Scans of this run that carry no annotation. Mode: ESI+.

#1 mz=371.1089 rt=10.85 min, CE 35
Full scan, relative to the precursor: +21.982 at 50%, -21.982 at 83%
219.031/1000

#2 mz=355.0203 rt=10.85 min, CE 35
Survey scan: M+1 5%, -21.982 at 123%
73.047/84|91.057/39|189.005/1000|355.020/123

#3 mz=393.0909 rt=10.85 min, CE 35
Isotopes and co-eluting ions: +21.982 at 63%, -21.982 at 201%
197.049/829|219.031/1000|393.091/99

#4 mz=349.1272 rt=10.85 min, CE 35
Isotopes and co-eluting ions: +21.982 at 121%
197.049/1000

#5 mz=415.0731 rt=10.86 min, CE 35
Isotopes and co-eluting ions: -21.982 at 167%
219.031/1000|415.072/127

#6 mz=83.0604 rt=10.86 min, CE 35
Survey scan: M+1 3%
42.034/1000

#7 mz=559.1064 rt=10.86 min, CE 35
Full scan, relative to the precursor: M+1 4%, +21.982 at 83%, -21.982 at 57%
167.023/59|189.005/1000|197.049/408|219.031/476|385.046/966|415.073/223|559.106/103

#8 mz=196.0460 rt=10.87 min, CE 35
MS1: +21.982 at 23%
45.033/836|73.028/1000|87.062/425|91.933/370|137.107/602|196.046/527

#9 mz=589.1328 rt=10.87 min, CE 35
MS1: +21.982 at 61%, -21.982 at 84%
197.049/326|219.031/1000|415.073/823|589.132/79

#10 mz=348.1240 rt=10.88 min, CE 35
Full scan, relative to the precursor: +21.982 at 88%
196.046/99|197.049/1000

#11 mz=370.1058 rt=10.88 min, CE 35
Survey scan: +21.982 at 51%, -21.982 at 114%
218.028/88|219.031/1000

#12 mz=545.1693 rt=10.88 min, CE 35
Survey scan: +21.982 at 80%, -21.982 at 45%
197.049/814|219.031/1000|393.091/784

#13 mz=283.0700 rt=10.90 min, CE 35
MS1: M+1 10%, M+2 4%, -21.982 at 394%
63.968/23|77.971/20|84.074/22|122.872/20|130.082/22|152.959/33|157.133/36|214.784/20|283.070/1000

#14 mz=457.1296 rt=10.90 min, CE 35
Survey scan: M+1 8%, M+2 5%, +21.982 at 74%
283.070/1000|284.073/56

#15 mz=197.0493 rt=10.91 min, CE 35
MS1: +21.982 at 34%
44.952/120|44.956/106|56.956/110|62.982/703|109.857/118|130.889/138|137.108/167|197.049/1000

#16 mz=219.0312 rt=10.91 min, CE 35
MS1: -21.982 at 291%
48.034/211|53.981/191|173.131/219|219.031/1000

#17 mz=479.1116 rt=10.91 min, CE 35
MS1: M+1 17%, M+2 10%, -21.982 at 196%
131.118/79|239.106/943|240.109/233|241.102/587|283.070/1000|284.073/34|479.110/60

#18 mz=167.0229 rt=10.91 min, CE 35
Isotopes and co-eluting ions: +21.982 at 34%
44.049/182|51.009/92|62.982/203|80.088/81|104.057/262|121.084/1000|126.022/250|144.135/113|164.991/101

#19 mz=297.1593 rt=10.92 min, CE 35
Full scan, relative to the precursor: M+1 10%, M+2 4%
59.060/1000|239.106/79

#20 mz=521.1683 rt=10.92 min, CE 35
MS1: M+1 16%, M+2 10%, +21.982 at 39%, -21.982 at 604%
261.088/62|283.070/1000|284.073/45

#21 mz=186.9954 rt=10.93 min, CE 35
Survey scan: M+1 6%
57.070/62|74.096/33|104.992/1000|130.159/34

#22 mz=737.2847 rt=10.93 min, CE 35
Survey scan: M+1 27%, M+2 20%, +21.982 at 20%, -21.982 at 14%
261.088/1000|499.187/181

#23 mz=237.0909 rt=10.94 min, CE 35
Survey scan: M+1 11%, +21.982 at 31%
62.038/134|97.076/760|128.094/1000|141.039/152|178.957/156|192.056/164

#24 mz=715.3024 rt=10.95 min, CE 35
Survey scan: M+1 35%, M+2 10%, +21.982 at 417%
239.106/1000|477.204/77

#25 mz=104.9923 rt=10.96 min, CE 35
44.049/203|64.016/1000|88.076/191|95.049/163

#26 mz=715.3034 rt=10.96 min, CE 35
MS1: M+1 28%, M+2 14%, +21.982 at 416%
239.106/1000|240.109/344|241.102/49|477.204/40|478.207/65

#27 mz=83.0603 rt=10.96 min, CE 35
42.034/1000

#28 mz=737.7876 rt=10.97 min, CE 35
261.088/1000|262.091/85|499.186/178|500.189/38

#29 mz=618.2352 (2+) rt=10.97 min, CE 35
261.088/1000|499.186/323

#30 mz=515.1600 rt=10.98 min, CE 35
277.061/1000|278.064/40|295.064/177|318.079/39

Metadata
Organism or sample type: Homo sapiens
Instrument: Thermo Orbitrap Fusion Lumos Tribrid
Method: HILIC positive mode
Health: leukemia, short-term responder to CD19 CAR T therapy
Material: CAR-T cells
Treatment: untreated control
Sample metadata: outcome: Short term responders
Data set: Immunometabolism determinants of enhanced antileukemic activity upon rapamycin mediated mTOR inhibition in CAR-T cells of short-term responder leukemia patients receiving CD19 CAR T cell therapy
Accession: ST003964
